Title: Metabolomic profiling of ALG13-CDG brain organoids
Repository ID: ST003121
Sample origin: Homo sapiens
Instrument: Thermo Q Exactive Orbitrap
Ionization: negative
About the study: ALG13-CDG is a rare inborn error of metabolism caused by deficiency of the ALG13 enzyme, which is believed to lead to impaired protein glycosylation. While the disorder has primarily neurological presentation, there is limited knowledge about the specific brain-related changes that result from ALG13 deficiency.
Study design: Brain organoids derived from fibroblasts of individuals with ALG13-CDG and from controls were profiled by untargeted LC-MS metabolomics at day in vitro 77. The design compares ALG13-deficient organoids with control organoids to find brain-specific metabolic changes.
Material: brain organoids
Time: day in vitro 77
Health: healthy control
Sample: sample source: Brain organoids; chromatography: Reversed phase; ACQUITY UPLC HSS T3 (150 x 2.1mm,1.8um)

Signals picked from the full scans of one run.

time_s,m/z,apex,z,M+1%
1838,486.428,5.8e5,1,29
1838,526.459,1.2e6,1,32
1839,172.098,2.9e6,1,9
1839,500.407,5.0e5,-,-
1840,438.359,1.7e7,1,27
1840,130.944,9.3e6,-,-
1840,378.337,4.8e6,1,28
1840,414.314,8.0e5,-,-
1840,213.186,5.4e5,-,-
1841,212.165,2.0e6,1,14
1841,424.343,7.4e5,-,-
1841,338.269,1.0e6,1,24
1842,599.321,1.8e6,1,29
1842,369.275,1.6e6,1,19
1842,759.664,8.6e5,1,56
1842,125.097,5.0e5,-,-
1843,427.390,1.5e7,1,27
1844,130.944,9.5e6,-,-
1844,489.278,1.0e6,1,32
1844,499.339,8.3e5,1,29
1844,239.201,5.4e5,-,-
1845,403.317,8.5e5,1,25
1846,483.381,3.4e6,1,27
1846,401.338,1.8e6,-,-
1846,554.455,5.0e5,1,38
1847,423.359,8.4e5,1,32
1848,115.921,1.4e7,-,-
1848,473.283,8.1e6,1,29
1848,254.249,1.8e6,1,18
1848,239.060,1.7e6,-,-
1848,530.370,1.5e6,1,27
1849,468.381,8.8e5,1,30
1849,376.321,6.9e5,1,25
1849,413.374,4.8e6,1,22
1849,382.296,4.3e6,1,25
1850,698.295,1.8e6,1,34
1850,322.274,6.4e5,-,-
1850,524.300,5.3e5,1,28
1851,130.944,9.1e6,-,-
1852,432.385,8.0e5,1,33
1852,519.381,5.2e5,-,-
1852,225.197,5.0e5,-,-
1852,638.275,5.1e5,1,37
1853,227.202,9.3e6,1,15
1856,318.243,8.1e6,1,22
1856,353.269,1.0e6,1,22
1856,442.365,5.7e5,1,26
1859,455.349,9.4e5,1,25
1859,448.318,3.8e6,1,28
1859,388.296,2.5e6,1,25
1861,1049.002,9.5e5,2,104
1861,469.401,6.3e5,1,23
1862,130.944,1.0e7,-,-
1862,75.009,1.7e6,-,-
1862,414.286,5.3e5,1,26
1863,397.307,1.8e6,1,23
1863,346.286,7.9e5,-,-
1863,339.301,2.4e6,1,23
1864,299.201,2.5e6,1,21
1865,378.337,8.0e6,1,24
1865,355.296,4.1e6,1,19
1865,414.314,1.8e6,-,-
1865,454.365,9.1e5,1,21
1865,394.344,7.4e5,1,28
1865,415.317,5.5e6,1,24
1866,481.401,1.2e6,-,-
1866,415.354,1.1e6,1,29
1866,443.349,6.4e5,1,29
1867,130.944,1.1e7,-,-
1867,383.174,4.5e6,1,12
1867,424.343,1.5e6,1,28
1867,323.153,1.1e6,-,-
1869,773.679,6.6e5,1,57
1870,254.249,3.5e6,1,18
1870,759.664,1.4e6,1,53
1870,125.097,5.4e5,-,-
1870,484.376,4.9e5,-,-
1871,314.269,8.7e5,1,20
1872,130.944,1.1e7,-,-
1872,253.217,7.7e6,1,17
1872,439.318,1.4e6,-,-
1872,110.976,1.1e6,-,-
1873,87.009,2.9e6,-,-
1874,558.420,8.8e5,-,-
1875,454.354,7.2e5,-,-
1876,447.344,9.0e5,1,27
1876,556.386,2.0e6,1,33
1877,411.323,7.3e5,-,-
1878,269.260,5.5e5,-,-
1879,395.364,1.6e6,1,31
1879,130.944,1.2e7,-,-
1879,455.385,1.0e7,1,29
1879,431.341,1.3e6,1,24
1879,532.389,7.3e5,1,29
1879,556.434,7.3e5,1,39
1879,341.280,7.0e5,-,-
1879,578.491,7.0e5,-,-
1879,220.207,6.0e5,-,-
1879,460.318,5.7e5,1,22
1880,393.293,5.3e5,-,-
1880,172.966,8.3e5,-,-
1881,170.119,2.8e6,1,10
1881,238.218,7.0e5,1,20
1882,267.244,1.9e6,1,20
1882,467.349,1.0e6,-,-
1882,327.301,8.1e5,1,19
1882,387.322,6.2e6,1,22
1883,433.320,6.7e5,-,-
1886,394.352,6.4e5,-,-
1887,407.328,9.1e5,-,-
1887,196.171,5.8e5,-,-
1888,462.334,7.2e6,1,26
1888,402.312,4.4e6,1,27
1888,469.438,6.0e5,1,30
1888,438.289,6.0e5,1,36
1889,241.217,4.8e6,1,16
1889,369.275,1.6e6,1,22
1890,326.269,2.1e6,-,-
1890,518.370,5.6e5,-,-
1891,425.338,1.0e6,1,25
1892,386.291,1.3e6,-,-
1892,458.368,6.8e5,-,-
1893,337.285,2.6e6,1,22
1894,335.270,2.7e6,1,22
1894,409.343,6.0e5,1,31
1895,457.365,2.8e6,-,-
1895,469.365,2.4e6,1,27
1895,414.333,1.2e6,1,26
1896,283.239,1.2e6,1,18
1896,481.401,1.4e6,1,33
1896,354.312,5.7e5,-,-
1897,484.376,6.6e5,1,29
1897,346.286,9.4e5,-,-
1898,279.232,1.3e7,1,19
1901,471.381,5.3e5,1,29
1902,130.944,9.5e6,1,1
1902,459.380,9.3e5,1,31
1902,346.286,9.2e5,-,-
1902,413.291,2.1e6,1,24
1902,903.459,6.2e5,2,100
1906,822.434,6.1e5,2,85
1907,279.244,1.2e6,-,-
1907,346.286,9.7e5,-,-
1907,447.344,6.3e5,1,25
1908,87.009,2.2e6,-,-
1908,239.060,7.8e5,-,-
1908,267.233,5.2e5,-,-
1909,355.296,4.8e6,1,20
1910,354.264,5.1e5,1,22
1911,87.045,1.7e7,-,-
1911,130.944,9.8e6,-,-
1911,381.348,1.5e6,1,23
1911,441.370,1.3e6,1,26
1911,445.320,5.3e5,-,-
1912,487.376,1.3e6,1,27
1912,441.333,5.0e5,1,22
1912,707.382,5.5e5,-,-
1914,706.881,6.5e5,1,35
1914,314.270,5.6e5,-,-
1916,130.944,1.0e7,-,-
1916,455.422,7.3e5,-,-
1917,486.392,1.1e6,1,26
1917,426.370,5.9e5,1,24
1918,457.401,2.4e6,1,28
1919,453.370,1.5e6,1,33
1919,419.319,5.6e5,-,-
1919,393.348,3.7e6,1,23
1920,130.944,1.0e7,-,-
1920,331.267,9.3e6,1,17
1920,439.318,2.2e6,1,25
1920,346.286,1.2e6,-,-
1920,473.360,8.0e5,1,28
1921,583.353,1.2e6,1,34
1922,87.009,2.5e6,-,-
1922,108.996,1.8e6,-,-
1922,536.444,5.3e5,1,28
1923,393.285,9.2e5,-,-
1923,337.322,4.9e6,1,23
1923,397.343,9.7e5,1,27
1924,257.239,8.7e5,-,-
1926,75.009,9.4e5,-,-
1926,588.512,1.3e6,-,-
1926,337.235,9.2e5,1,27
1926,701.594,5.7e5,-,-
1927,315.253,6.1e5,-,-
1927,367.243,1.4e6,1,17
1927,511.474,1.2e6,1,38
1927,381.259,6.8e5,-,-
1928,587.508,3.7e6,-,-
1928,601.524,1.2e6,1,40
1928,443.385,9.0e5,-,-
1929,558.402,5.4e5,1,30
1929,130.944,1.1e7,-,-
1929,255.227,5.1e5,-,-
1930,301.217,1.8e6,1,24
1930,499.331,1.0e6,-,-
1930,526.459,9.1e5,1,30
1930,539.371,7.5e5,-,-
1930,523.376,1.9e6,1,30
1930,75.009,7.6e5,-,-
1931,425.338,8.5e5,1,29
1933,532.386,1.1e6,1,27
1934,326.269,8.6e5,1,23
1935,75.009,7.4e5,-,-
1940,917.975,6.5e5,2,60
1940,432.385,1.1e6,1,30
1941,75.009,7.3e5,-,-
1941,917.474,6.8e5,-,-
1943,417.333,8.1e5,1,27
1944,130.944,1.0e7,-,-
1944,339.301,8.8e5,-,-
1945,836.449,8.3e5,2,110
1946,469.438,6.2e5,1,31
1947,281.248,1.2e7,1,18
1947,299.270,8.5e5,1,20
1947,325.322,7.3e5,-,-
1948,115.921,1.7e7,-,-
1948,457.401,1.1e7,1,26
1948,469.401,2.1e6,1,29
1948,433.357,8.0e5,1,25
1948,536.444,6.3e5,1,36
1948,473.396,5.3e5,1,32
1948,75.009,8.2e5,-,-
1949,531.475,6.7e5,1,32
1950,401.338,2.0e6,1,23
1951,112.002,1.3e6,-,-
1951,341.316,1.3e6,1,21
1951,346.286,1.3e6,-,-
1951,438.359,4.4e6,1,31
1951,378.337,1.3e6,1,25
1952,534.464,1.0e6,1,33
1953,98.061,5.5e5,-,-
1953,455.422,1.3e6,1,28
1954,353.316,5.7e6,1,22
1955,454.354,8.0e5,1,26
1955,269.248,1.7e6,1,17
1955,415.306,1.5e6,1,27
1956,394.332,8.2e5,1,24
1956,329.199,6.0e5,-,-
1956,393.294,5.0e5,-,-
1957,115.921,1.6e7,-,-
1957,130.944,9.2e6,-,-
1959,721.899,5.4e5,-,-
1959,492.406,9.2e5,1,33
1960,513.347,1.7e6,1,29
1960,720.896,1.5e6,2,80
1960,487.375,9.1e5,1,26
1960,539.371,5.9e5,1,29
1961,537.391,5.0e6,1,31
1961,553.386,2.6e6,1,33
1962,455.385,4.5e6,1,28
1962,393.293,5.1e5,-,-
1962,395.364,5.0e6,1,27
1963,431.341,1.1e6,1,22
1964,115.921,1.5e7,-,-
1969,115.921,1.6e7,-,-
1969,346.286,1.3e6,-,-
1970,130.944,9.0e6,-,-
1970,75.009,8.4e5,-,-
1970,515.344,5.0e5,-,-
1970,424.390,8.7e5,1,28
1971,279.244,1.1e6,1,19
1971,335.270,1.0e6,1,22
1973,466.438,5.2e5,1,32
1974,469.365,6.8e5,1,28
1978,115.921,1.5e7,-,-
1979,346.286,1.3e6,-,-
1980,130.944,8.6e6,-,-
1981,526.459,1.4e6,1,33
1983,115.921,1.5e7,-,-
1983,469.438,1.4e6,1,29
1985,115.921,1.6e7,-,-
1985,411.359,5.2e5,-,-
1987,471.381,7.2e5,1,26
1990,346.286,1.3e6,-,-
1995,115.921,1.7e7,-,-
1995,331.267,8.8e6,-,-
1995,210.150,5.7e6,-,-
1995,123.012,9.5e5,-,-
1995,75.009,6.9e5,-,-
1995,403.307,4.9e5,-,-
1995,345.282,7.4e6,1,18
1995,445.354,2.0e6,1,24
1996,463.328,1.1e6,-,-
1996,303.232,9.6e5,1,19
1997,698.441,5.2e5,-,-
1997,468.454,1.1e6,-,-
1998,429.370,1.8e6,1,24
1998,529.479,1.1e6,1,19
1998,369.348,5.6e5,-,-
2000,75.009,8.7e5,-,-
2001,528.475,3.3e6,-,-
2001,346.286,1.3e6,-,-
2002,492.406,8.9e5,1,33
2003,115.921,1.5e7,-,-
2004,697.438,1.1e6,-,-
2004,505.375,5.4e6,-,-
2004,816.574,8.3e5,-,-
2005,509.433,5.7e5,-,-
2006,452.386,3.9e6,-,-
2006,406.308,2.8e6,1,9
2006,393.294,5.0e5,-,-
2007,556.470,5.0e5,1,39
2007,392.364,2.5e6,1,24
2007,346.286,1.3e6,-,-
2007,453.389,1.2e6,-,-
2008,210.150,5.3e6,-,-
2008,75.009,7.7e5,-,-
2011,346.286,1.4e6,-,-
2012,506.379,1.5e6,-,-
2013,405.304,1.3e7,-,-
2013,705.552,7.8e5,-,-
2015,130.944,9.0e6,-,-
2015,75.009,7.7e5,-,-
2018,396.218,7.7e5,1,29
2018,564.475,6.5e5,1,36
2021,615.539,5.6e5,1,46
2022,130.944,9.4e6,-,-
2022,75.009,7.4e5,-,-
2024,75.009,9.0e5,-,-
2025,210.150,5.2e6,-,-
2027,75.009,8.1e5,-,-
2029,210.150,5.2e6,-,-
2030,408.348,7.7e5,1,32
2032,141.017,8.1e6,-,-
2032,75.009,7.7e5,-,-
2035,346.286,9.0e5,-,-
2036,87.045,1.7e7,-,-
2039,542.454,5.0e5,-,-
2042,141.017,1.2e7,-,-
2043,346.286,7.5e5,1,11
2043,141.017,1.4e7,-,-
2044,134.047,5.3e5,-,-
2045,141.017,1.4e7,-,-
2045,554.446,6.4e5,1,37
2046,595.489,5.4e5,1,16
2047,579.494,1.9e6,-,-
2047,650.421,5.9e5,1,43
2048,75.009,1.5e6,-,-
2048,242.212,1.0e6,-,-
2048,117.019,5.9e5,-,-
2048,228.197,5.3e5,-,-
2049,578.491,5.3e6,-,-
2049,594.486,1.4e6,-,-
2052,115.921,1.7e7,-,-
2055,134.047,6.3e5,-,-
2056,145.014,7.5e5,-,-
2058,152.035,5.2e5,-,-
2059,236.971,1.0e6,-,-
2059,96.970,1.0e6,-,-
2060,96.960,1.2e6,-,-
2060,308.147,8.2e5,-,-
2062,223.020,4.3e6,-,-
2064,234.976,2.5e6,-,-
2065,223.020,6.5e6,-,-
2066,134.047,7.3e5,-,-
2067,130.944,1.3e7,-,-
2067,155.002,1.0e6,-,-
2067,169.012,9.5e5,-,-
2069,113.022,5.8e6,-,-
2069,117.929,7.9e5,-,-
2071,87.045,1.4e7,-,-
2071,130.944,1.2e7,1,1
2071,116.929,6.6e6,-,-
2071,99.006,1.8e6,-,-
2071,185.043,1.1e6,-,-
2071,240.122,5.4e5,-,-
2071,176.976,5.1e5,-,-
2071,178.973,6.4e5,-,-
2071,171.028,6.1e5,-,-
2072,127.001,9.4e6,-,-
2073,157.012,7.0e5,-,-
2073,127.001,1.1e7,-,-
2073,169.048,4.5e6,1,7
2073,181.010,4.3e6,-,-
2073,251.051,1.8e6,-,-
2073,246.981,1.6e6,-,-
2073,204.971,9.0e5,-,-
2073,218.986,8.5e5,-,-
2073,166.994,7.1e5,-,-
2073,195.025,6.9e5,-,-
2073,275.010,6.7e5,-,-
2074,235.017,1.5e6,-,-
2074,249.033,7.2e5,-,-
2074,221.002,6.8e5,-,-
2074,288.989,6.3e5,-,-
2074,116.973,5.9e5,-,-
2074,155.033,5.1e5,-,-
2074,119.035,3.2e6,-,-
2074,112.986,7.9e5,-,-
2076,87.045,1.3e7,-,-
2076,303.004,1.9e6,1,5
2076,330.999,1.8e6,1,8
2076,317.020,1.5e6,1,9
2076,248.997,1.5e6,1,6
2076,291.043,5.5e5,-,-
2076,328.984,5.1e5,-,-
2076,361.010,5.0e5,-,-
2076,127.001,1.1e7,1,3
2076,263.012,7.4e6,1,6
